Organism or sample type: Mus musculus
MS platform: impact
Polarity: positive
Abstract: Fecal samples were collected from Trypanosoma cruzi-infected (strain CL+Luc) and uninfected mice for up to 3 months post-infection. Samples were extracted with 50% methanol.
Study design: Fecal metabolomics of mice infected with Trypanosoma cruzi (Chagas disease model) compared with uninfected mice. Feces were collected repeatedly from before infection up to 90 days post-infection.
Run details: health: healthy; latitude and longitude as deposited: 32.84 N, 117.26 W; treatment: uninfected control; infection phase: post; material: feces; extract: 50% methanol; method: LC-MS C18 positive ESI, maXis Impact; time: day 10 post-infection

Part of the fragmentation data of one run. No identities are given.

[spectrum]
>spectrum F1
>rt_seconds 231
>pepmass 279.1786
     Peak m/z    norm. int.
===========================
       69.074             4
       86.102           100
       87.107             9
      103.059             5
      107.056             5
      110.076             4
      119.056             3
      120.085            77
      121.088             6
      130.071             5
      131.054             3
      133.071             3
      135.086             3
      136.081             6
      148.115             3
      149.066             4
      156.082             2
      166.091            18
      193.044             3
      234.089             2
      237.098             3

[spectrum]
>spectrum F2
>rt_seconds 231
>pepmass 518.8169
     Peak m/z    norm. int.
===========================
       84.050            14
       86.103            52
      116.075            17
      118.091            25
      120.085           100
      129.108            21
      130.092            23
      140.075            31
      147.117            44
      159.097            14
      184.112            14
      185.097            21
      211.148            25
      212.106            21
      231.174            26
      233.168            19
      239.143            20
      260.200            32
      263.142            25
      270.148            19
      288.158            15
      359.175            15

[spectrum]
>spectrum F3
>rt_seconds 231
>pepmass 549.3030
     Peak m/z    norm. int.
===========================
       86.102             7
      100.081            11
      116.076            26
      120.086            23
      126.096             2
      144.107             2
      146.086           100
      147.089             8
      159.097             6
      213.163             3
      233.168             2
      239.180            15
      241.159             5
      259.169            76
      260.171            10
      263.143            45
      264.146             8
      267.174             6
      287.163            34
      288.168             5
      301.158             2
      434.230             5

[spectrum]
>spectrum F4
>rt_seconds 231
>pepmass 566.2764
     Peak m/z    norm. int.
===========================
       86.102            59
      110.076            26
      120.086            41
      130.070            94
      132.106            20
      136.081            24
      159.096           100
      162.082            27
      169.138            17
      187.150            21
      201.127            24
      211.148            18
      212.106            20
      215.143            19
      227.109            19
      229.160            20
      233.153            30
      234.139            27
      235.121            46
      263.142            23
      331.157            29
      358.202            17

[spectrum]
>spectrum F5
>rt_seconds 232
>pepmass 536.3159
     Peak m/z    norm. int.
===========================
       86.102            33
      116.076            38
      120.086            57
      130.091            23
      132.071            55
      136.081            28
      159.095            12
      166.091            23
      187.149           100
      188.151            14
      215.144            44
      223.112            20
      225.163            18
      243.175            15
      245.154            96
      246.158            12
      263.142            58
      264.146            15
      265.121            14
      273.149            31
      293.117            11
      322.179            11

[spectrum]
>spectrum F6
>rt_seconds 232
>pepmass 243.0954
     Peak m/z    norm. int.
===========================
      103.059             5
      118.070             5
      130.071            12
      145.081            23
      146.085             2
      157.070             4
      170.076            25
      171.078             3
      172.091           100
      173.094             8
      190.102             4
      197.086             3
      198.070            82
      199.074             8
      199.103             2
      200.086            12
      216.081            64
      217.082             5
      243.091            58

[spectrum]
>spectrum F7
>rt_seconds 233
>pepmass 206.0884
     Peak m/z    norm. int.
===========================
      118.071             4
      128.054            29
      129.055             3
      132.049            12
      146.065           100
      147.069             5

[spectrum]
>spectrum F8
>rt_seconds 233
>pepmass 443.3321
     Peak m/z    norm. int.
===========================
       70.072            21
       72.087            25
       86.102           100
      110.076            18
      120.086            57
      136.080            52
      159.097            20
      169.137            44
      171.154            38
      173.134            21
      183.154            19
      185.170            65
      197.132            18
      199.149            21
      206.121            15
      211.148            18
      213.163            47
      229.159            26
      231.173            25
      245.190            17
      249.164            12
      328.228            15

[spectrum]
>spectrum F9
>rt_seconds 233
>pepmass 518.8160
     Peak m/z    norm. int.
===========================
       86.103            94
      110.076            27
      120.086           100
      129.107            22
      130.092            28
      136.081            25
      143.123            40
      147.118            25
      156.081            31
      157.138            26
      159.094            34
      171.116            38
      173.134            23
      185.097            22
      187.148            21
      197.133            25
      199.183            30
      201.129            26
      211.146            42
      215.141            27
      229.160            23
      239.143            21

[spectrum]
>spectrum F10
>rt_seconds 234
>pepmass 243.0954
     Peak m/z    norm. int.
===========================
      103.059             5
      116.057             2
      118.070             4
      130.070            11
      143.065             2
      145.080            21
      146.085             2
      157.069             5
      170.076            28
      171.078             3
      172.091           100
      173.094             9
      190.102             5
      197.085             2
      198.070            87
      199.070             8
      200.084            11
      216.080            64
      217.083             6

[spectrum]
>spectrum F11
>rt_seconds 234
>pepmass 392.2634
     Peak m/z    norm. int.
===========================
       84.086             6
       86.102           100
       87.106             6
      110.076             8
      119.090             7
      120.086            20
      130.069            16
      132.085            10
      136.081             4
      144.085            11
      158.099             5
      159.096            37
      160.099             6
      166.092            11
      170.065             9
      180.107            11
      188.076             6
      199.184            52
      200.188             6
      227.180             6
      245.095             7
      279.172            11

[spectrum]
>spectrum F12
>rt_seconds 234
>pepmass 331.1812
     Peak m/z    norm. int.
===========================
       86.101            13
      110.074            11
      120.085            12
      131.092             6
      137.100             9
      147.085             6
      157.137            14
      159.099             6
      159.123             9
      172.137             7
      199.117             6
      213.170             6
      223.153             7
      225.094             6
      241.196            16
      251.184            15
      259.154           100
      259.209             6
      260.158            14
      269.194            19
      273.170             8
      287.205            10

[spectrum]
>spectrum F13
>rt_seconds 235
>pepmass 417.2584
     Peak m/z    norm. int.
===========================
       70.072            10
       72.087            15
       86.102           100
       87.105            10
      110.076            13
      120.084            16
      130.071            13
      132.086             9
      136.080            11
      143.122            62
      144.087            11
      146.065            13
      159.097            56
      170.064            21
      171.117            29
      185.170            32
      188.075            87
      189.078            10
      205.101            23
      229.158            12
      318.185            14
      415.266            17

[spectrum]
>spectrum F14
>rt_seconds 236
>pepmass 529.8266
     Peak m/z    norm. int.
===========================
       70.071            22
       86.102            94
      110.076            21
      120.086            41
      129.108            15
      130.091            22
      136.080            15
      147.117            21
      155.086            52
      159.097            18
      177.107            18
      199.184           100
      200.187            17
      205.100            19
      227.179            65
      302.154            35
      381.216            30
      381.716            16
      431.196            33
      474.237            15
      502.232            36
      527.205            27

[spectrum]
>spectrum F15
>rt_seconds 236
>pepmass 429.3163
     Peak m/z    norm. int.
===========================
       70.072             5
       86.102           100
      110.077            18
      120.086            19
      132.107            12
      136.080             9
      143.122             5
      147.119            10
      157.138            83
      158.140             7
      159.094             6
      166.089             5
      169.101             5
      180.108             7
      185.133            48
      186.140             5
      199.186            11
      227.180             6
      245.190            14
      263.143             7
      409.214             5
      427.230            15

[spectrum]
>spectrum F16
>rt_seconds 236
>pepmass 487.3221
     Peak m/z    norm. int.
===========================
       86.102           100
      110.076            28
      120.087            32
      130.068            14
      132.106            18
      136.081            19
      145.064            41
      152.042            13
      156.081            12
      159.095            19
      166.056            14
      180.035            14
      197.131            23
      199.185            27
      215.143            82
      227.177            15
      238.078            40
      242.153            20
      243.137            73
      245.189            19
      484.301            31
      485.308            12

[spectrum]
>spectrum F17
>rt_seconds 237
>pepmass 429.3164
     Peak m/z    norm. int.
===========================
       70.071             4
       84.086             4
       86.102            87
       87.105             4
      110.076            11
      120.086            16
      130.090             4
      132.106             9
      136.080             6
      143.123             4
      157.138           100
      158.099             4
      158.143             8
      185.133            40
      186.135             4
      188.074             4
      199.182            11
      205.102             4
      227.178             6
      245.189            27
      427.179             4
      427.231             6

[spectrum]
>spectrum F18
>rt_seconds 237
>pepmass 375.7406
     Peak m/z    norm. int.
===========================
       70.072             7
       84.086             9
       86.102            19
       91.058             3
      103.059             9
      110.077             6
      120.085           100
      121.090             9
      129.107            29
      130.068             4
      147.122             4
      159.098             7
      170.064             8
      201.129             3
      229.160             5
      233.170             5
      251.150             5
      263.143            31
      264.148             8
      303.181            85
      304.183            12
      305.182             3

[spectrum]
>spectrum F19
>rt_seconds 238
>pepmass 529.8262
     Peak m/z    norm. int.
===========================
       86.102           100
      110.076            25
      120.086            51
      136.081            34
      143.124            17
      147.117            23
      155.086            41
      156.082            24
      159.095            15
      169.138            18
      171.118            22
      173.133            34
      199.184            48
      201.128            17
      215.144            23
      227.178            27
      228.138            16
      229.159            20
      302.154            23
      450.298            33
      527.200            32
      528.201            16

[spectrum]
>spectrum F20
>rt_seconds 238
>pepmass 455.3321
     Peak m/z    norm. int.
===========================
       70.071            11
       86.102            22
      107.055            10
      110.076             8
      120.086            16
      126.096            11
      136.080             6
      143.122             8
      144.106            13
      159.096             4
      183.152             5
      187.148             9
      199.185            20
      206.121            47
      207.123             7
      227.178             6
      229.124             5
      229.159           100
      230.162            13
      291.173             8
      292.158            11
      309.183            26

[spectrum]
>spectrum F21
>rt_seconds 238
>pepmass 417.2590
     Peak m/z    norm. int.
===========================
       72.087            17
       86.102           100
      107.054            20
      110.076            44
      120.085            14
      127.090            27
      130.070            13
      132.086            12
      137.064            48
      143.122            63
      144.086            13
      159.096            78
      170.065            18
      171.117            36
      220.137            53
      229.158            17
      237.162            21
      245.188            14
      250.147            36
      267.174            26
      301.156            18
      415.267            12

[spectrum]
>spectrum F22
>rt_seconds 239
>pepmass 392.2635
     Peak m/z    norm. int.
===========================
       86.102           100
       87.106             6
      110.076             7
      119.090             4
      120.085            79
      121.090             8
      132.108             4
      147.085             4
      151.044             3
      159.094             5
      166.090            12
      175.079             3
      180.105             4
      199.184            27
      201.132             4
      227.178             7
      233.168            11
      279.172            16
      342.246             5
      359.269             6
      360.255             4
      377.281            12

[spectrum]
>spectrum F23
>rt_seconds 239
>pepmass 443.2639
     Peak m/z    norm. int.
===========================
       86.103             5
      107.054            13
      110.078             2
      120.086             4
      130.127            22
      136.080             2
      149.065             4
      173.133             4
      201.128             2
      206.121           100
      207.124            13
      277.193             8
      278.179            18
      279.182             4
      295.204            32
      296.209             7

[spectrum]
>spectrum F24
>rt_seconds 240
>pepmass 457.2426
     Peak m/z    norm. int.
===========================
       70.071             8
       86.103            29
      107.054            21
      110.076            13
      120.085            12
      126.096            33
      143.122            12
      144.107            29
      173.133            10
      183.153            22
      199.185            23
      206.121           100
      207.124            14
      211.147            14
      227.178             6
      229.158            61
      230.161             8
      251.144             7
      291.173            13
      292.156            17
      309.184            45
      310.185            12

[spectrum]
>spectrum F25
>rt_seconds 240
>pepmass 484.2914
     Peak m/z    norm. int.
===========================
       86.102             5
      107.055             8
      110.077             3
      114.096             4
      120.085             2
      149.063             3
      156.082             4
      171.154             9
      205.138             4
      206.122           100
      207.125            14
      215.143             2
      243.138             2
      277.195            19
      278.199             4
      318.221            46
      319.213            13
      320.210             3
      336.231            42
      337.234             9
      438.298             3
      482.286             3

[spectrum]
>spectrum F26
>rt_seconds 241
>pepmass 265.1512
     Peak m/z    norm. int.
===========================
       97.034             9
      105.076            11
      107.091             8
      119.090            12
      123.085            22
      131.091             7
      133.106             7
      141.096             8
      145.069             7
      145.106             7
      147.085             8
      149.064             8
      149.102            10
      151.080             8
      159.120             8
      165.096             8
      167.111           100
      168.114            10
      201.131            13
      203.147             9
      219.143            13
      247.136             8

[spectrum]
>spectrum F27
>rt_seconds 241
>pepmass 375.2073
     Peak m/z    norm. int.
===========================
       81.076             5
       84.087             8
       86.103             8
       95.093             4
      110.076             8
      120.085            19
      121.106             8
      129.108             8
      131.090             5
      135.120             6
      137.064             8
      147.084             7
      147.122             5
      159.093             7
      170.067             7
      187.151             6
      215.144             5
      303.181           100
      304.186            11
      322.275             6
      340.292             5
      375.204            99

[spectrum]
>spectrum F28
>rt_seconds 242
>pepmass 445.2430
     Peak m/z    norm. int.
===========================
       72.087             7
       86.102             3
      120.086             3
      137.064            74
      138.068             8
      173.133             3
      179.075            14
      206.121             5
      250.148           100
      251.151            16
      267.174            67
      268.177            10
      295.205             2

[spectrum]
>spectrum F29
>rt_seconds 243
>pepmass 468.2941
     Peak m/z    norm. int.
===========================
       86.102            22
      101.076             5
      110.077           100
      111.079             7
      120.086             8
      142.128            11
      143.124             6
      156.082            71
      157.085             6
      169.139             5
      187.149            80
      188.151            12
      215.143            20
      229.159            20
      235.123             7
      243.138            17
      251.155             5
      348.207             5
      364.237             5
      366.217            11
      465.288             7
      466.289             8

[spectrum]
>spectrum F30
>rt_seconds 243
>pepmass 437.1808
     Peak m/z    norm. int.
===========================
       72.087             3
      120.085             2
      206.121             2
      306.055             2
      316.061             3
      318.056             2
      346.077             2
      348.089             5
      349.074            11
      366.100             9
      367.102             3
      378.100           100
      379.104            27
      380.108             3
      420.147            43
      421.150            12

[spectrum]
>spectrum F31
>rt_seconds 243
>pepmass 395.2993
     Peak m/z    norm. int.
===========================
       86.103            62
      110.077            24
      120.086           100
      121.090            33
      121.105            36
      147.084            20
      151.082            17
      173.102            22
      175.081            34
      187.116            21
      201.094            29
      215.111            22
      225.167            18
      233.166            18
      243.177            41
      253.163            17
      271.173            39
      342.247            56
      343.249            17
      359.273            66
      360.264            24
      377.283            73

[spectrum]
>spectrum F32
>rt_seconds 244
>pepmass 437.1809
     Peak m/z    norm. int.
===========================
       70.072             3
       72.087             7
       86.102             5
      107.055             3
      110.076             5
      120.086             9
      129.108             3
      181.053             4
      206.121             7
      306.053             3
      348.091             3
      349.076             9
      351.092             3
      366.098             6
      367.102             3
      378.101           100
      379.102            22
      380.100             3
      420.147            45
      421.152            12
      435.197             5
      437.177            13

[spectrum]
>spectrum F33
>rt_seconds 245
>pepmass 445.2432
     Peak m/z    norm. int.
===========================
       72.088             6
       86.102            15
      107.055             8
      110.075             7
      120.086            21
      136.081             9
      137.064            67
      143.122             9
      156.082             5
      159.096             5
      179.076            17
      180.106             6
      206.122            26
      207.123             8
      250.148           100
      251.152            16
      253.156             7
      267.174            54
      268.176            11
      277.196             5
      295.208             6
      445.248             5

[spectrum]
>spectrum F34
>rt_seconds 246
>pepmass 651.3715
     Peak m/z    norm. int.
===========================
       86.102            18
      116.076            24
      212.132            18
      229.158            34
      261.164            17
      264.126            62
      282.136            67
      311.178            30
      339.172            27
      341.188            42
      359.199           100
      360.202            25
      369.184            35
      377.210            33
      387.193            75
      395.219            28
      405.204            29
      423.215            21
      452.255            21
      482.268            22
      500.278            32
      518.285            17

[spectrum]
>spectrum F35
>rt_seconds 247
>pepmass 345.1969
     Peak m/z    norm. int.
===========================
      215.129             2
      273.171           100
      274.174            12

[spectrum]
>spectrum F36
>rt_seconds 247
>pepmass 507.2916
     Peak m/z    norm. int.
===========================
       86.102            52
      110.076             7
      120.086           100
      121.089            10
      130.071             6
      132.108             5
      159.099             5
      183.117            12
      201.127            40
      202.131             7
      217.140             5
      229.122            41
      230.123             5
      235.112            60
      236.115             7
      263.107            14
      263.143             8
      267.124             6
      279.174            32
      280.178             8
      376.191             6
      505.258            10

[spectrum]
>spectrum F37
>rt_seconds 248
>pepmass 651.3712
     Peak m/z    norm. int.
===========================
       86.102            37
      116.076            33
      120.086            22
      229.158            39
      263.140            25
      264.127            55
      282.139            65
      311.178            32
      339.172            26
      341.188            50
      359.199           100
      360.204            21
      369.183            40
      371.151            24
      377.210            40
      387.194            76
      388.197            23
      395.220            27
      405.204            27
      423.216            22
      482.268            21
      500.279            25

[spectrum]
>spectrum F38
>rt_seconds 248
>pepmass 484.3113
     Peak m/z    norm. int.
===========================
       86.102            43
      110.077            35
      116.076            20
      120.086            57
      156.082            35
      175.123             6
      199.186             6
      206.120            11
      229.159            12
      233.168           100
      261.163            30
      263.144             6
      336.230             7
      420.289            22
      438.298            43
      439.302            12
      440.310             9
      464.316            18
      466.295            32
      467.293            12
      482.292            10
      482.323             8

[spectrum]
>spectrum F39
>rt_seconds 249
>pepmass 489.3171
     Peak m/z    norm. int.
===========================
       70.071             2
       86.102            35
      116.076            25
      120.086            56
      121.090             6
      199.184             4
      229.159            21
      230.162             3
      233.169           100
      234.172            17
      261.164            45
      262.167             8
      263.143             4
      487.354             3

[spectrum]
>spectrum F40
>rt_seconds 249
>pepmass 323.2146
     Peak m/z    norm. int.
===========================
       91.059             6
       95.091            13
      103.081            35
      107.056            10
      107.090             9
      110.078             9
      119.090             7
      120.085            14
      130.072             8
      131.076           100
      132.080             6
      133.105            12
      138.095             7
      148.082             8
      149.084            12
      150.087             6
      166.089             7
      167.095            10
      216.104             6
      230.122             7
      259.124             6
      276.158             6

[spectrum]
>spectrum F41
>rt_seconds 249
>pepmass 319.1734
     Peak m/z    norm. int.
===========================
      106.073             4
      110.076             7
      120.085             6
      121.105             3
      124.081             4
      130.070             4
      132.087             3
      134.065            18
      135.072            11
      136.082             5
      145.108             4
      148.081           100
      149.085            11
      166.092            65
      167.095             6
      176.075            13
      194.086            56
      195.091             4
      223.158             3
      231.153             4
      259.148             5
      273.161             4

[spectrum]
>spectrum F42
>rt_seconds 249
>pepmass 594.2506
     Peak m/z    norm. int.
===========================
      126.027            19
      208.068            27
      209.137             5
      227.146            13
      229.161             6
      253.163            11
      263.144             4
      295.209             4
      317.230            14
      335.241            81
      336.246            21
      352.163             7
      353.250            23
      354.254             6
      378.174             5
      460.255            61
      461.259            17
      462.262             6
      478.265           100
      479.267            32
      480.270             8
      496.275             4

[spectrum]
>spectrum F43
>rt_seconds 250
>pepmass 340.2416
     Peak m/z    norm. int.
===========================
       81.076             7
       85.070             7
       86.102             6
       91.059             4
       95.089             4
      103.080            27
      105.076             7
      107.053             8
      110.076            13
      120.087             8
      121.106             8
      129.073             4
      130.069             5
      131.075           100
      133.108             4
      144.097             4
      147.085             4
      147.119             5
      176.089             4
      178.065             4
      271.154            15
      273.171            31

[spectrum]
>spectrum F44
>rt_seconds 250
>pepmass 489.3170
     Peak m/z    norm. int.
===========================
       70.072             3
       86.102            40
       87.106             2
      116.076            26
      120.086            64
      121.089             6
      175.123             2
      199.185             6
      227.179             2
      229.158            24
      230.163             2
      233.169           100
      234.172            18
      261.164            43
      262.167             8
      487.352             3

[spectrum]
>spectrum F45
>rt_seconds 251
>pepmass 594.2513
     Peak m/z    norm. int.
===========================
       86.102             6
      120.086            12
      126.027            22
      188.095             7
      208.068            23
      209.137             7
      227.148            13
      229.161             8
      253.163             8
      263.144             7
      317.229            13
      335.240            77
      336.244            19
      352.163             6
      353.251            20
      354.256             6
      460.255            55
      461.259            17
      462.261             8
      478.265           100
      479.268            32
      480.273             7

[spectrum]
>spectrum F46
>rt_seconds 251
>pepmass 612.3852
     Peak m/z    norm. int.
===========================
       86.102            35
      143.123            13
      157.138           100
      171.118            24
      185.133            48
      199.112            13
      204.136            11
      227.107            31
      229.160            17
      242.154            71
      270.185            33
      284.203            11
      318.180            23
      327.243            29
      340.188            17
      341.220            13
      355.239            21
      431.265            22
      454.233            14
      454.305            15
      466.239            20
      467.242            19

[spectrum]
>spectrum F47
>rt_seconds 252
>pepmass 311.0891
     Peak m/z    norm. int.
===========================
       92.055            20
      108.049            31
      109.052             3
      125.063             2
      127.055             3
      141.058             4
      154.066            10
      155.073             9
      156.016            43
      156.082           100
      157.019             2
      157.084             6
      173.062             7
      218.028             8
      230.083             5
      245.107            14

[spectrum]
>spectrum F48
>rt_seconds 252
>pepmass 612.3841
     Peak m/z    norm. int.
===========================
       86.102            36
      157.138           100
      171.118            16
      185.132            40
      204.139            15
      227.107            29
      229.158            17
      242.153            65
      270.185            24
      318.181            21
      327.242            16
      337.255            13
      340.189            16
      343.169            15
      355.237            17
      431.263            15
      462.269            55
      466.236            89
      467.241            50
      468.248            34
      480.279            15
      591.319            27

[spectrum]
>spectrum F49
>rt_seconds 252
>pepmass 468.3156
     Peak m/z    norm. int.
===========================
       86.102            16
      110.077            49
      120.086            10
      156.082            61
      157.083            11
      166.091             4
      180.106             4
      188.073             5
      199.186             7
      211.146             6
      233.170             5
      285.164            19
      286.164             4
      343.167            18
      344.176           100
      345.180            22
      346.180             5
      420.283             5
      422.303             6
      465.254             6
      466.292            18
      468.311            35

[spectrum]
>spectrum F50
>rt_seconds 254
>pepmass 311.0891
     Peak m/z    norm. int.
===========================
       92.055            22
       93.059             2
      108.049            41
      109.053             2
      110.065             3
      125.063             3
      127.055             4
      141.058             5
      154.066            13
      155.073             8
      156.016            41
      156.081           100
      157.019             3
      157.084             6
      173.062             8
      218.027             8
      230.083             4
      245.107            12

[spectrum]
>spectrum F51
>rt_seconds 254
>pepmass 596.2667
     Peak m/z    norm. int.
===========================
      126.027            15
      159.121             4
      199.152             5
      208.067            11
      209.136             6
      211.152             2
      213.168             5
      227.147            12
      227.183             5
      229.162             3
      241.199             4
      319.245            15
      320.248             4
      337.255            47
      338.259            13
      352.160             4
      462.269           100
      463.272            31
      464.270             8
      478.263             3
      480.279             8
      481.283             3

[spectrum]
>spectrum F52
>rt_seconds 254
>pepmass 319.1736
     Peak m/z    norm. int.
===========================
      106.070             9
      108.086             5
      120.084             3
      124.080             9
      132.086             5
      134.064            15
      135.072             7
      136.079            13
      138.095             5
      148.080           100
      149.085            11
      150.098             4
      164.074             9
      166.090            61
      167.094             6
      168.105             3
      176.074            21
      178.091             6
      194.085            69
      195.087             8
      231.154             4
      259.148             5

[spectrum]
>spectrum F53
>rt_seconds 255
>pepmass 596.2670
     Peak m/z    norm. int.
===========================
      126.027            18
      159.122             5
      185.136             3
      199.152             6
      208.068            13
      209.136             6
      213.167             6
      225.168             2
      227.147            14
      227.183             6
      229.162             3
      241.199             4
      295.246             3
      319.245            15
      320.249             4
      337.256            49
      338.259            15
      352.160             3
      462.269           100
      463.273            32
      464.272             8
      480.278             9

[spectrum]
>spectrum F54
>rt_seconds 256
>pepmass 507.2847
     Peak m/z    norm. int.
===========================
       85.034            11
       86.102             6
      119.091            11
      120.086            11
      123.085             7
      126.027            39
      137.100            10
      144.107            15
      161.138             6
      162.117             6
      175.152            16
      185.137            14
      203.148            23
      221.157            40
      222.162             8
      323.185             5
      346.170             9
      381.278            13
      382.262           100
      383.264            23
      435.258            24
      436.263             6

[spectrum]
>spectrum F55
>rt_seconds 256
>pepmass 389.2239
     Peak m/z    norm. int.
===========================
       86.103             2
      120.086             3
      259.156             2
      313.112             2
      317.196           100
      318.201            16
      344.114             3

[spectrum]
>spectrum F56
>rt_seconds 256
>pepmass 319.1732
     Peak m/z    norm. int.
===========================
       83.090            10
      105.074             9
      107.091             8
      108.086            87
      110.077             8
      120.086            10
      126.095            29
      133.105            10
      134.065            15
      134.101             7
      135.073             8
      136.080            75
      138.094             8
      148.081            72
      150.096           100
      166.091            61
      168.106            87
      169.109             7
      176.075             9
      178.091            31
      194.085            37
      196.101            27

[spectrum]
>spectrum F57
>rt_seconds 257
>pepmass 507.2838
     Peak m/z    norm. int.
===========================
       85.034            15
       86.102             5
      119.090             7
      120.087            10
      123.084             4
      126.027            36
      137.101             9
      144.107            14
      175.152            16
      185.138            11
      200.098             4
      203.148            13
      221.158            28
      222.161             6
      323.192             5
      346.171             6
      381.277            11
      382.261            65
      383.266            15
      435.258            30
      436.263             5
      507.277           100

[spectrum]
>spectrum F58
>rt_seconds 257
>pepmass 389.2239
     Peak m/z    norm. int.
===========================
      109.105             3
      120.086             3
      121.106             2
      259.160             2
      313.112             3
      317.197           100
      318.200            17
      319.200             3
      344.115             3

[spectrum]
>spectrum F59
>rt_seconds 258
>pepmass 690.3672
     Peak m/z    norm. int.
===========================
       70.072             8
       86.102            33
      110.077            10
      120.086            31
      183.154            10
      195.091            12
      199.112             8
      199.185           100
      200.188             9
      211.147            10
      227.107            12
      227.180            58
      228.184            10
      304.170             7
      383.270            10
      386.186            10
      404.195            10
      425.692             9
      443.286            14
      556.258             9
      584.249             8
      624.275             9

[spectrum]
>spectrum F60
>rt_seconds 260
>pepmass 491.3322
     Peak m/z    norm. int.
===========================
       70.071             4
       72.087            10
       86.102            68
       87.106             3
      120.086            25
      159.100             3
      166.091            19
      184.077            20
      185.169           100
      186.173            13
      199.184            21
      200.187             4
      213.164            79
      214.168             9
      227.180            12
      233.168             9
      261.164             6
      263.142             3
      279.174            38
      280.176             8
      326.245             3
      345.144             3

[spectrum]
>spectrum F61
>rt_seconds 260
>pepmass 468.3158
     Peak m/z    norm. int.
===========================
       86.103             8
       95.067             3
      109.107             3
      110.076            56
      111.080             6
      120.088             2
      155.112             4
      156.081           100
      157.086            12
      157.139             4
      159.098             2
      173.125             3
      180.107             4
      199.185             3
      244.168             3
      245.132             4
      277.221             3
      422.302            12
      423.304             3
      424.317             3
      466.296             7
      468.310            71

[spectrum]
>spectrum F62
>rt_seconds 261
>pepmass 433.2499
     Peak m/z    norm. int.
===========================
       86.102             3
      124.043             2
      130.070             4
      132.085             2
      144.086             3
      159.098             6
      187.090             2
      351.182             3
      361.223           100
      362.224            18
      363.227             2

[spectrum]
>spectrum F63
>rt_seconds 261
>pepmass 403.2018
     Peak m/z    norm. int.
===========================
      109.071             2
      109.105             3
      119.087             3
      120.084             8
      133.104             3
      137.100             4
      157.107             3
      167.076             3
      173.135             3
      201.127             3
      273.172            10
      274.176             3
      308.176             3
      331.176           100
      332.179            13
      333.184             3
      345.192            11
      346.199             3
      348.289             3
      357.167             2
      383.331             3
      403.196            94
